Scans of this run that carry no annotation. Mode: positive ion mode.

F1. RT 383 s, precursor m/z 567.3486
{"moz": [101.077,102.077,114.097,142.091,214.158,215.162,242.153,256.132,270.143,271.149,322.235,341.215,383.224,384.233],
 "ab": [43,9,19,24,11,7,19,23,100,14,7,7,19,12]}

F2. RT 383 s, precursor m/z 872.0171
{"moz": [296.199,300.160,355.195,381.247,412.255,413.244,440.248,454.263,498.289,612.405,634.386,648.408,725.418,869.583],
 "ab": [43,35,48,44,34,67,57,53,100,56,55,47,63,62]}

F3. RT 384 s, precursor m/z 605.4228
{"moz": [211.148,214.153,215.176,216.182,242.147,256.130,257.136,270.147,324.224,369.213,383.230,409.278,482.296,605.423],
 "ab": [1,1,5,1,1,9,1,3,2,3,1,1,2,100]}

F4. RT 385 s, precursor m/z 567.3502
{"moz": [101.075,128.074,142.090,214.155,228.137,242.150,256.129,257.135,270.140,271.134,369.212],
 "ab": [12,11,5,6,5,9,100,12,5,6,16]}

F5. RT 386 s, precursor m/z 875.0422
{"moz": [296.196,300.153,355.196,381.249,413.239,440.249,498.291,509.304,612.405,626.420,648.407,649.407,667.379,711.405],
 "ab": [43,30,50,34,33,71,100,26,75,27,65,35,49,49]}

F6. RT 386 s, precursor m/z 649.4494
{"moz": [147.044,177.129,195.106,220.131,235.132,317.207,333.172,335.218,337.235,338.239,351.187,353.199,369.185,649.449],
 "ab": [2,6,2,2,2,2,3,2,16,2,3,2,2,100]}

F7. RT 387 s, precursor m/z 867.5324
{"moz": [256.130,296.196,355.196,381.247,440.249,441.251,442.264,454.265,626.423,627.425,667.377,668.380,738.416,823.469],
 "ab": [28,26,66,42,96,24,23,22,100,37,73,25,22,29]}

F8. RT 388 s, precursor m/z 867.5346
{"moz": [256.130,296.197,355.196,381.248,440.249,441.254,442.265,454.265,509.306,612.407,626.424,627.427,667.378,823.469],
 "ab": [35,32,75,48,100,23,24,43,23,21,82,30,61,20]}

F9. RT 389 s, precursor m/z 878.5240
{"moz": [296.196,300.155,381.248,412.254,413.240,498.292,512.307,513.306,608.378,612.410,626.423,725.425,739.434,839.533],
 "ab": [36,34,39,18,78,40,100,23,25,47,27,22,30,25]}

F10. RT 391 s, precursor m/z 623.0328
{"moz": [211.145,324.229,331.953,351.960,393.970,413.976,415.972,455.989,475.993,477.990,540.007,541.007,558.017,623.032],
 "ab": [12,13,12,9,23,16,15,22,25,36,100,12,32,86]}

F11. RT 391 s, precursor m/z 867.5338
{"moz": [256.129,296.197,355.197,381.249,440.249,454.264,455.264,509.302,612.407,626.423,627.428,667.382,668.382,823.469],
 "ab": [22,21,74,38,27,90,22,24,24,100,32,52,18,32]}

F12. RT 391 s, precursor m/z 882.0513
{"moz": [296.196,300.154,355.193,381.252,413.238,454.264,498.293,512.308,513.305,612.407,626.422,648.408,711.407,739.432],
 "ab": [34,48,27,47,91,40,86,100,29,57,50,36,23,41]}

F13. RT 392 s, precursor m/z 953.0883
{"moz": [282.181,355.197,374.240,440.250,441.250,523.326,653.364,654.366,738.416,739.422,768.499,769.505,770.504,851.502],
 "ab": [6,18,7,30,10,6,26,8,30,14,100,44,9,12]}

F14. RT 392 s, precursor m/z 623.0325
{"moz": [211.145,324.228,331.954,351.960,393.970,413.976,415.973,455.988,475.994,477.989,540.006,541.011,558.016,623.033],
 "ab": [8,8,11,9,23,13,15,19,21,36,96,12,36,100]}

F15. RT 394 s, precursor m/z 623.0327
{"moz": [211.147,289.943,331.954,351.959,393.971,413.976,415.972,455.986,475.993,477.990,540.006,541.007,558.016,623.033],
 "ab": [6,6,13,8,25,15,13,20,25,36,100,12,32,87]}

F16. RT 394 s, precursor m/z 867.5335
{"moz": [270.144,296.198,369.212,381.249,454.267,455.266,496.314,509.308,612.407,626.424,627.430,667.378,681.394,823.473],
 "ab": [33,27,60,52,100,32,22,27,48,80,20,41,40,27]}

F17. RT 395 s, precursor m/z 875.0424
{"moz": [256.129,296.198,355.197,356.201,381.251,442.266,454.265,455.267,509.307,626.425,627.428,681.394,682.394,837.480],
 "ab": [21,20,51,14,30,16,100,31,13,64,18,39,16,12]}

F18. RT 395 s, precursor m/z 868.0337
{"moz": [270.145,296.196,355.201,369.214,381.248,454.266,455.263,496.318,509.306,612.410,626.421,627.424,667.375,668.382],
 "ab": [33,25,16,44,43,100,27,19,21,36,57,22,41,21]}

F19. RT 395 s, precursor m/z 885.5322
{"moz": [256.129,296.198,355.198,381.252,413.237,454.265,455.267,498.286,512.307,582.319,648.408,649.417,681.388,682.403],
 "ab": [21,33,54,42,20,100,25,21,26,22,99,25,46,29]}

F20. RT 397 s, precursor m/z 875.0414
{"moz": [211.144,256.130,296.195,355.197,369.211,381.250,442.275,454.264,455.272,626.425,627.423,681.392,682.391,837.481],
 "ab": [18,36,40,74,26,42,17,100,25,84,18,42,17,21]}

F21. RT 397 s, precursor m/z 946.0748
{"moz": [282.181,341.179,355.200,454.264,667.378,738.415,752.432,753.441,768.499,769.490,770.493,771.489,837.484,838.499],
 "ab": [21,26,10,29,27,15,16,15,69,100,25,16,41,12]}

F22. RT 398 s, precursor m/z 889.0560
{"moz": [296.197,300.156,381.250,413.238,414.247,498.297,512.307,513.303,608.379,626.423,627.434,739.437,740.438,853.565],
 "ab": [20,46,22,43,13,21,100,30,21,41,12,21,14,29]}

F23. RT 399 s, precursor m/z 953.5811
{"moz": [282.181,355.197,395.263,440.249,441.255,524.307,653.360,654.366,738.414,739.416,769.483,770.484,771.485,851.499],
 "ab": [13,36,11,49,13,10,31,10,42,19,100,47,11,11]}

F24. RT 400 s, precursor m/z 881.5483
{"moz": [296.198,300.156,381.249,413.240,498.292,499.296,509.306,612.409,613.406,622.390,725.420,726.419,750.447,853.556],
 "ab": [19,30,36,33,100,23,17,51,16,21,51,16,14,27]}

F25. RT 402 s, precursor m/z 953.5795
{"moz": [282.180,355.196,395.263,440.250,441.254,523.322,653.363,654.364,738.416,739.416,769.482,770.485,771.489,851.500],
 "ab": [10,20,10,33,8,8,25,9,33,13,100,43,10,10]}

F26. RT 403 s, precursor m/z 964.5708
{"moz": [282.179,355.196,440.251,441.254,653.367,738.417,739.423,769.480,770.486,791.463,792.466,793.473,851.499,852.500],
 "ab": [7,25,34,13,22,33,11,20,11,100,43,10,14,8]}

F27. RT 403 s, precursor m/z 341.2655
{"moz": [136.119,171.011,184.094,185.023,202.108,248.218,252.120,283.262,288.114,321.327,323.124,339.214,341.264],
 "ab": [4,5,5,5,4,4,4,7,5,4,5,4,100]}

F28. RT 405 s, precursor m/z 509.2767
{"moz": [104.111,226.209,242.160,269.074,313.205,321.107,377.183,397.151,413.193,453.217,454.222,464.236,471.219,509.277],
 "ab": [1,1,1,1,1,1,1,2,1,13,2,1,1,100]}

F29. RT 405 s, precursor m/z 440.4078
{"moz": [102.096,123.122,184.167,283.262,284.268,300.289,301.298,340.319,341.324,342.322,440.407],
 "ab": [8,5,5,86,13,20,7,100,36,5,54]}

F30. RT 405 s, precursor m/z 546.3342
{"moz": [263.045,319.110,320.115,375.171,376.174,431.233,432.237,487.301,509.280],
 "ab": [9,37,5,100,27,24,7,5,5]}

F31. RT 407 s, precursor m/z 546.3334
{"moz": [263.046,319.108,320.114,375.172,376.173,393.179,431.232,432.235,487.294,509.278],
 "ab": [12,40,12,100,26,5,31,11,5,7]}

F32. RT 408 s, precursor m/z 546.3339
{"moz": [263.044,319.107,320.112,375.172,376.172,431.231,432.238,487.293,509.272],
 "ab": [10,22,8,100,15,21,8,4,5]}

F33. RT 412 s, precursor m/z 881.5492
{"moz": [184.074,246.179,270.145,296.201,369.209,381.248,468.281,469.283,509.314,626.421,627.431,695.410,766.460,851.490],
 "ab": [15,13,35,28,58,34,100,35,24,77,22,42,16,15]}

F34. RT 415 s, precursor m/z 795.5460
{"moz": [119.084,184.078,207.099,228.101,283.162,341.312,479.269,614.555,621.009,653.467,739.375,793.461,793.515,795.547],
 "ab": [5,14,5,5,4,6,5,6,4,5,6,5,5,100]}

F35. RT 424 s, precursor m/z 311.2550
{"moz": [109.070,123.126,127.121,133.106,143.091,151.111,161.136,230.144,270.278,285.174,303.178,311.257],
 "ab": [4,5,5,4,4,6,5,3,4,4,7,100]}

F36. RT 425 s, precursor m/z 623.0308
{"moz": [289.942,331.952,351.959,373.964,393.970,413.975,415.972,455.987,475.993,477.989,540.006,541.009,558.015,623.031],
 "ab": [8,11,8,5,17,11,11,20,19,38,98,12,32,100]}

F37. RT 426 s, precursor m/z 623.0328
{"moz": [289.946,331.952,351.960,393.969,413.977,415.970,455.987,457.986,475.993,477.989,540.006,541.007,558.017,623.033],
 "ab": [8,14,10,24,16,19,21,6,27,41,97,14,37,100]}

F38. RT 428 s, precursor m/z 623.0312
{"moz": [289.945,331.954,351.961,393.971,413.977,415.971,455.987,457.984,475.993,477.989,540.006,541.010,558.016,623.032],
 "ab": [8,13,9,19,12,13,18,6,20,39,100,11,33,96]}

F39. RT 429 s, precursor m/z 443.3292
{"moz": [97.070,107.093,120.081,145.108,157.107,174.106,187.148,191.105,202.117,213.128,229.192,257.194,268.150,280.180],
 "ab": [84,74,60,60,56,58,63,100,80,56,61,57,89,61]}

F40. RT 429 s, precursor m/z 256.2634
{"moz": [98.102,99.087,102.097,116.112,129.077,145.057,145.103,152.069,172.174,186.193,198.094,199.091,200.202,256.262],
 "ab": [5,5,7,11,5,4,6,6,4,5,5,4,6,100]}

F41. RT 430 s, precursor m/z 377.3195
{"moz": [107.090,142.083,149.137,157.104,158.107,159.120,160.122,171.119,183.118,185.137,197.134,237.161,253.194,377.320],
 "ab": [9,7,17,100,12,58,7,12,7,5,9,5,5,61]}

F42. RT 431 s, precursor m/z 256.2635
{"moz": [102.098,104.052,109.105,111.091,130.142,144.140,151.080,167.139,241.259,254.033,256.262],
 "ab": [10,4,4,5,5,4,3,4,4,3,100]}

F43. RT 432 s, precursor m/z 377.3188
{"moz": [157.106,159.121,160.120,196.125,197.133,209.135,235.145,249.169,250.175,251.179,252.184,311.291,375.310,377.323],
 "ab": [100,33,10,9,10,12,15,10,12,14,10,10,14,40]}

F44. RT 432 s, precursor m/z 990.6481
{"moz": [229.027,271.216,282.994,293.253,296.104,317.286,325.194,333.202,345.236,556.290,744.502,745.493,855.492,990.644],
 "ab": [6,6,6,5,6,5,7,5,6,6,9,6,6,100]}

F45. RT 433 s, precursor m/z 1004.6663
{"moz": [758.515,759.515,760.525,944.639,945.645,1004.665],
 "ab": [5,2,1,1,1,100]}

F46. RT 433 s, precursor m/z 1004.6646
{"moz": [758.517,759.516,760.518,944.644,945.654,1004.666],
 "ab": [6,2,1,1,1,100]}

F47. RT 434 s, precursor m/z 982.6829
{"moz": [213.198,255.170,270.219,340.260,341.263,346.258,368.253,369.257,467.323,468.324,516.364,524.344,525.345,637.430],
 "ab": [11,25,21,32,8,18,100,25,98,28,10,76,28,19]}

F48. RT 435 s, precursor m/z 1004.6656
{"moz": [267.141,277.217,369.260,403.167,467.319,525.349,573.559,758.516,759.518,760.525,944.639,945.647,1002.646,1004.664],
 "ab": [1,1,1,1,1,1,1,8,3,1,1,2,2,100]}

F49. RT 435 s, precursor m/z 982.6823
{"moz": [255.171,270.182,270.219,340.258,341.263,346.262,368.254,369.255,467.323,468.325,516.375,524.342,525.350,637.424],
 "ab": [16,15,15,28,10,18,100,35,76,25,8,68,23,12]}

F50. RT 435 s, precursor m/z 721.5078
{"moz": [123.119,142.085,154.022,175.082,184.075,212.105,217.119,241.198,277.217,373.206,449.313,631.382,702.511,721.507],
 "ab": [3,2,2,2,7,2,2,2,2,2,2,2,1,100]}

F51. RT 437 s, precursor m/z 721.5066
{"moz": [132.105,173.133,184.071,184.963,185.078,279.160,331.224,340.311,481.290,577.515,613.373,631.367,631.426,721.510],
 "ab": [8,7,25,5,8,6,6,7,7,5,6,8,8,100]}

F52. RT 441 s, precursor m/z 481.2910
{"moz": [107.072,133.089,149.132,151.102,263.996,275.196,283.175,311.287,355.225,356.223,357.218,373.238,464.303,481.290],
 "ab": [3,6,3,3,3,2,4,2,50,14,2,3,3,100]}

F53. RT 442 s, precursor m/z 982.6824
{"moz": [213.199,255.169,268.226,270.211,340.259,346.265,368.253,369.253,467.324,468.329,516.362,524.343,637.436,638.432],
 "ab": [15,11,9,13,23,12,100,16,56,15,10,53,14,14]}

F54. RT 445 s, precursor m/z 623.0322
{"moz": [289.942,331.953,351.959,393.969,413.975,415.972,455.986,457.979,475.995,477.988,540.005,541.008,558.016,623.032],
 "ab": [7,9,8,17,13,11,17,7,21,37,99,13,35,100]}

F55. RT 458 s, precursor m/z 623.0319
{"moz": [289.945,331.953,351.958,393.969,413.976,415.972,455.988,457.984,475.993,477.989,540.006,541.011,558.016,623.033],
 "ab": [7,12,9,24,17,14,18,7,24,44,100,14,37,98]}

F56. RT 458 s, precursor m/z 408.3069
{"moz": [109.106,136.077,150.095,151.097,164.110,178.125,195.114,206.153,221.181,227.146,250.178,251.188,266.176,311.293],
 "ab": [12,9,15,9,7,23,8,20,9,9,100,9,9,9]}

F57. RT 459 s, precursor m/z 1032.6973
{"moz": [98.105,251.127,309.215,335.228,559.914,610.587,611.572,758.460,758.517,759.519,760.531,760.556,945.652,1032.699],
 "ab": [1,1,1,1,1,2,2,1,5,3,1,1,1,100]}

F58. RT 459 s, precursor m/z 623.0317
{"moz": [289.943,331.954,351.960,393.971,413.975,415.973,455.985,457.983,475.992,477.988,540.006,541.008,558.017,623.032],
 "ab": [6,12,8,19,12,13,20,7,24,40,95,10,30,100]}

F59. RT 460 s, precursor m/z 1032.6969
{"moz": [109.108,159.115,184.077,263.183,339.215,422.267,438.259,561.315,563.344,631.418,755.481,1029.703,1030.688,1032.696],
 "ab": [4,3,3,3,4,3,3,3,3,3,3,4,4,100]}

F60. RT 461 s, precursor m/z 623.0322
{"moz": [289.943,331.952,351.958,393.970,413.977,415.972,455.987,457.982,475.993,477.989,540.006,541.008,558.016,623.032],
 "ab": [6,12,6,21,15,13,19,6,24,39,97,10,31,100]}

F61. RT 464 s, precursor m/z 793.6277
{"moz": [146.984,178.123,184.075,206.153,221.175,222.178,249.167,250.178,251.176,362.299,391.254,605.552,606.556,607.560],
 "ab": [13,11,90,11,52,11,10,100,21,21,11,66,18,13]}

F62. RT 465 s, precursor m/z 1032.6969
{"moz": [270.235,297.174,301.145,332.230,333.213,435.223,517.284,550.188,610.583,611.596,758.516,759.514,760.528,1032.697],
 "ab": [1,1,1,1,2,1,2,1,2,2,6,3,1,100]}

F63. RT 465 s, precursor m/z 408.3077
{"moz": [135.117,145.107,173.097,175.112,187.110,191.109,213.127,215.141,241.162,269.197,393.315],
 "ab": [4,11,86,18,7,100,10,8,4,5,14]}

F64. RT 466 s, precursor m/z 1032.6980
{"moz": [167.075,259.171,260.166,356.205,559.372,585.367,610.567,758.503,771.475,777.461,943.600,1002.564,1029.665,1032.698],
 "ab": [4,19,4,4,3,4,6,6,4,4,4,4,6,100]}

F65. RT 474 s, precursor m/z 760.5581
{"moz": [138.095,184.075,185.078,257.227,272.259,275.236,290.247],
 "ab": [11,100,7,5,13,5,11]}

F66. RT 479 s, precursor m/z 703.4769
{"moz": [184.075,209.117,223.132,335.220,351.175,375.177,391.247,463.272,475.268,486.289,527.298,597.369,615.387,616.388],
 "ab": [85,38,38,41,39,33,41,74,32,37,67,39,100,43]}

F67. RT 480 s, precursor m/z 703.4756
{"moz": [184.074,195.099,211.057,223.132,247.129,311.149,335.218,463.264,475.268,485.290,527.296,597.370,615.385,616.396],
 "ab": [100,24,22,32,22,27,32,39,28,22,41,23,57,23]}

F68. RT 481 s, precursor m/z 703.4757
{"moz": [184.076,207.101,211.060,263.126,335.147,335.218,446.258,463.267,475.266,487.263,488.268,557.340,575.355,615.383],
 "ab": [100,21,17,19,16,21,22,31,15,70,29,23,26,24]}

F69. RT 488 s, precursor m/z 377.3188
{"moz": [107.091,109.106,142.081,149.136,157.104,158.110,159.118,171.121,195.122,197.133,211.149,251.181,253.196,377.319],
 "ab": [6,6,10,11,100,21,35,9,8,9,6,8,6,54]}

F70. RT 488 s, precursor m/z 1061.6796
{"moz": [221.118,333.202,335.219,449.241,587.344,603.353,629.364,683.435,715.448,813.491,901.568,973.590,974.594,1061.680],
 "ab": [15,23,16,13,16,14,15,13,12,14,13,50,40,100]}

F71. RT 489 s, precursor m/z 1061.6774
{"moz": [333.202,587.358,629.365,657.370,683.451,755.467,811.501,813.470,843.559,901.579,973.585,974.584,975.593,1061.684],
 "ab": [18,16,19,16,20,16,15,16,15,16,58,34,20,100]}

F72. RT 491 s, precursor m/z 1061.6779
{"moz": [333.203,571.360,587.348,589.334,629.363,715.440,741.452,755.468,813.481,814.482,901.564,973.592,974.592,1061.679],
 "ab": [15,15,16,19,14,14,26,19,18,16,23,56,31,100]}

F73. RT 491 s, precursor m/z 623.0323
{"moz": [289.943,331.954,351.960,393.969,413.977,415.974,455.985,457.983,475.991,477.989,540.004,541.009,558.015,623.031],
 "ab": [6,11,9,25,18,14,16,7,22,38,100,12,35,99]}

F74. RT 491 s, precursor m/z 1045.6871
{"moz": [333.198,335.220,337.161,461.254,589.341,629.371,670.409,755.476,797.499,885.572,957.593,958.602,1043.664,1045.685],
 "ab": [18,20,17,20,22,26,17,24,18,19,64,24,19,100]}

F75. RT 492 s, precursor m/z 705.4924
{"moz": [184.075,207.102,211.060,223.131,267.121,311.148,351.181,362.172,445.253,463.267,487.263,575.354,617.403,618.406],
 "ab": [100,15,31,26,14,16,15,15,16,47,29,16,49,15]}

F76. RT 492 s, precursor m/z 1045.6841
{"moz": [643.376,739.475,741.453,755.464,797.484,867.563,885.577,886.572,955.595,957.595,958.596,959.596,1043.672,1045.682],
 "ab": [10,10,8,10,12,12,18,12,9,36,25,10,11,100]}

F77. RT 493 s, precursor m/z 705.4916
{"moz": [184.075,207.101,211.059,263.126,335.220,423.235,463.265,487.266,488.273,557.344,575.354,576.358,617.404,618.405],
 "ab": [51,24,19,19,18,19,56,100,24,26,53,16,41,15]}

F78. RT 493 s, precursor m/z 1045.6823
{"moz": [335.217,643.376,717.454,739.460,741.460,755.473,867.566,868.566,885.574,886.581,957.594,958.600,1043.668,1045.684],
 "ab": [11,11,11,10,13,14,16,10,21,11,46,32,12,100]}

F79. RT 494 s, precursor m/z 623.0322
{"moz": [331.953,351.958,353.955,393.970,413.975,415.971,455.986,457.981,475.992,477.990,540.006,541.007,558.016,623.033],
 "ab": [13,8,5,20,16,13,16,7,19,36,95,13,31,100]}

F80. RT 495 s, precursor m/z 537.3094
{"moz": [284.329,285.335,534.592,535.608,537.309],
 "ab": [6,2,1,1,100]}

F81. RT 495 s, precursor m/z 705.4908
{"moz": [184.075,211.058,223.133,263.125,335.142,423.235,447.230,463.269,487.268,504.379,557.343,575.356,576.356,617.401],
 "ab": [100,10,7,9,7,7,8,16,16,8,10,13,8,8]}

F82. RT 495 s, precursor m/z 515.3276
{"moz": [197.035,253.099,291.079,292.082,347.138,348.143,403.160,403.203,404.207,441.252,459.261,460.269],
 "ab": [11,6,34,11,88,10,8,100,16,4,14,9]}

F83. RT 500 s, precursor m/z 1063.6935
{"moz": [335.220,431.242,473.251,571.364,603.350,613.331,617.366,743.472,757.486,771.465,903.588,933.557,1061.682,1063.690],
 "ab": [16,14,16,15,16,16,13,14,13,16,19,16,23,100]}

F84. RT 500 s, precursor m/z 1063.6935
{"moz": [333.205,335.216,365.231,389.226,431.245,589.334,743.473,773.439,890.563,903.589,904.571,973.594,1061.687,1063.699],
 "ab": [17,13,14,12,15,22,13,13,14,35,15,12,13,100]}

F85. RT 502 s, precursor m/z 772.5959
{"moz": [184.075,185.077,257.227,274.252,275.237,276.240,280.266,282.279,292.264,300.289,301.290,493.386,574.518],
 "ab": [100,5,10,10,13,5,5,6,12,25,5,4,10]}

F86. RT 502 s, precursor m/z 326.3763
{"moz": [103.105,117.072,132.064,140.108,144.084,152.079,184.072,212.236,225.104,259.142,284.294,285.293,324.326,326.377],
 "ab": [5,4,4,5,4,5,5,5,4,4,32,13,10,100]}

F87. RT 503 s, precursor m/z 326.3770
{"moz": [102.094,113.040,116.972,140.106,150.148,153.107,203.031,264.288,284.296,285.301,301.087,324.324,326.376],
 "ab": [4,3,4,4,4,4,4,4,18,10,5,5,100]}

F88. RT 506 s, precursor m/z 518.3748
{"moz": [249.067,305.130,306.133,361.192,362.195,417.255,418.258,473.315],
 "ab": [9,27,5,100,23,39,13,11]}

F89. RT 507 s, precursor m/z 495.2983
{"moz": [121.101,127.082,130.073,242.283,249.145,268.296,300.324,335.187,449.127,492.485,492.547,493.252,493.384,495.298],
 "ab": [1,1,1,2,1,2,1,1,1,1,3,1,1,100]}

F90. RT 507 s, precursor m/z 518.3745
{"moz": [249.067,305.129,306.132,361.191,362.193,417.255,418.257,473.312],
 "ab": [6,30,5,100,10,32,12,13]}

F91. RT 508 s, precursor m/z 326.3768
{"moz": [95.086,105.075,140.111,186.137,189.172,268.305,282.279,284.296,285.290,324.200,324.310,326.375],
 "ab": [4,3,4,3,3,3,4,10,3,4,4,100]}

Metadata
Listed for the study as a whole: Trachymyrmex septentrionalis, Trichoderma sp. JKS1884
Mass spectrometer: maXis
Treatment: untreated (dry)
Extract: dichloromethane:methanol 2:1
Material: fungus garden
Time: day 2
Title: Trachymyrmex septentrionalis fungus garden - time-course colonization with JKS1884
